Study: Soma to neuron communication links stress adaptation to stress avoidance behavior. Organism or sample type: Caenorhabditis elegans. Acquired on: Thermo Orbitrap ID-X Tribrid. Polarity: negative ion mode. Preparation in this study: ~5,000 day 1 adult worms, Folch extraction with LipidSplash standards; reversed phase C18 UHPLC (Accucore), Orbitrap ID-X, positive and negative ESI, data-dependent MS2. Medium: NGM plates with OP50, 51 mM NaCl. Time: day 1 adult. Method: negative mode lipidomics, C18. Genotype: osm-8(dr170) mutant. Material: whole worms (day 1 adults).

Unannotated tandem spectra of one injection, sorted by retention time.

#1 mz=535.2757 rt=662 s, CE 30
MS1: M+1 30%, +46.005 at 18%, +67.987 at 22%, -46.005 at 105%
  59.014/1000
  59.894/387
  151.912/343
  252.151/444
  376.371/492

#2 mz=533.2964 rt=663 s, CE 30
  59.014/1000
  60.230/550
  87.008/890
  91.307/706
  102.296/574
  104.268/631
  355.753/616

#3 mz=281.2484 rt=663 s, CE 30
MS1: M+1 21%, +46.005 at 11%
  237.186/7
  281.249/1000

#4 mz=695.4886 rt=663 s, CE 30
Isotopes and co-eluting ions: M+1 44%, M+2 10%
  74.491/1000
  182.126/719
  201.049/784

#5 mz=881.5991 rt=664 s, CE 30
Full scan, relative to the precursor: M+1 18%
  168.044/82
  257.228/181
  258.232/165
  295.264/495
  296.267/609
  297.271/350
  301.218/737
  302.221/1000
  303.221/398
  304.229/126
  522.346/139
  806.552/137
  807.569/529

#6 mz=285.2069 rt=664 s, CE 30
  57.035/249
  59.014/790
  83.905/200
  87.009/284
  122.018/221
  228.919/228
  285.205/1000

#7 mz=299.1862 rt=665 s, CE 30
  57.034/306
  59.014/682
  87.009/501
  89.048/262
  113.061/263
  217.003/340
  236.212/288
  281.213/311
  299.189/1000

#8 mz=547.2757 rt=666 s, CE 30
  59.014/998
  77.895/810
  94.118/814
  117.845/1000
  391.140/925
  474.974/859

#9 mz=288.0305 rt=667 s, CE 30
  59.014/1000
  185.964/36
  203.973/105
  227.973/132
  228.980/41

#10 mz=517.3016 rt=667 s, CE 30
  59.014/1000
  140.941/495
  158.165/436
  409.026/511
  430.987/487
  499.404/504

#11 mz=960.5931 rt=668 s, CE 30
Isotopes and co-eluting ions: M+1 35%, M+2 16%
  141.017/1000
  295.265/33
  301.219/28
  804.570/29

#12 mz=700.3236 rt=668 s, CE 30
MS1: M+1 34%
  117.141/178
  139.887/186
  172.965/175
  253.218/417
  267.234/687
  272.981/195
  281.250/1000
  282.253/328
  483.732/177

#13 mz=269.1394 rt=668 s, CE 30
  59.014/1000
  102.129/762
  106.028/649
  225.150/930
  269.142/911

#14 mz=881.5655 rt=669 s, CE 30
  151.081/118
  232.172/132
  258.230/288
  281.252/137
  288.326/143
  295.266/619
  296.267/755
  297.272/423
  301.216/959
  302.220/1000
  303.225/578
  304.227/220
  732.968/145
  806.565/187
  807.564/611

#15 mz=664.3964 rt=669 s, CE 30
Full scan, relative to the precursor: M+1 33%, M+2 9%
  346.180/54
  359.185/1000
  359.230/23
  360.191/73
  391.173/77
  406.430/30
  537.744/31
  563.334/56

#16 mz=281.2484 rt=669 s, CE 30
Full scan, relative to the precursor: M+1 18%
  281.249/1000

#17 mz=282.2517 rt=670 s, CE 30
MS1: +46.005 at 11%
  81.093/73
  127.103/75
  144.145/73
  282.251/1000

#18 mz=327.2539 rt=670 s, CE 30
  59.014/775
  73.914/234
  113.061/197
  273.224/173
  327.257/1000

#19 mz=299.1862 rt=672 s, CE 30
  59.014/674
  87.009/471
  100.933/241
  217.005/743
  299.188/1000

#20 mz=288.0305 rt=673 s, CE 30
  59.014/1000
  185.963/36
  203.973/136
  227.974/131
  228.981/62

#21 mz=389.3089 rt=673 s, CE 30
  59.014/1000
  70.940/50
  113.061/54
  253.028/58

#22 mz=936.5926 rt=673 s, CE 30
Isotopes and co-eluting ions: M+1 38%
  141.017/1000
  208.175/62
  228.078/61
  241.216/66
  344.682/65
  397.135/69
  562.215/69
  681.277/65
  799.261/73
  930.545/62

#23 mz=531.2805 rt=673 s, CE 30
  59.014/1000
  68.027/725
  82.882/555
  93.111/519
  168.975/609
  511.282/569

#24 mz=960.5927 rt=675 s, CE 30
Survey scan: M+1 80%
  114.065/233
  141.017/1000
  189.176/239
  518.684/222

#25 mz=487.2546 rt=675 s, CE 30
  51.982/353
  59.014/1000
  78.001/334
  98.037/294
  113.061/423
  117.927/314

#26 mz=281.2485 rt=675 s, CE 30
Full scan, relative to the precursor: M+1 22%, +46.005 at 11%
  118.722/13
  281.249/1000

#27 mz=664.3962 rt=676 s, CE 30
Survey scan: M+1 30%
  99.792/172
  141.139/150
  359.186/1000
  407.603/160
  491.584/184

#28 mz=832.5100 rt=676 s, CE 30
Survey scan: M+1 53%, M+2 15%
  114.908/71
  257.229/231
  269.249/522
  301.218/1000
  466.294/107
  557.782/69
  560.161/64
  632.033/68
  750.507/190

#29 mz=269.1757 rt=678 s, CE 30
  222.944/397
  269.176/1000

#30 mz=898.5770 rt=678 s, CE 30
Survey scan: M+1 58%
  100.563/107
  141.017/1000
  188.431/115
  458.738/114
  830.956/121
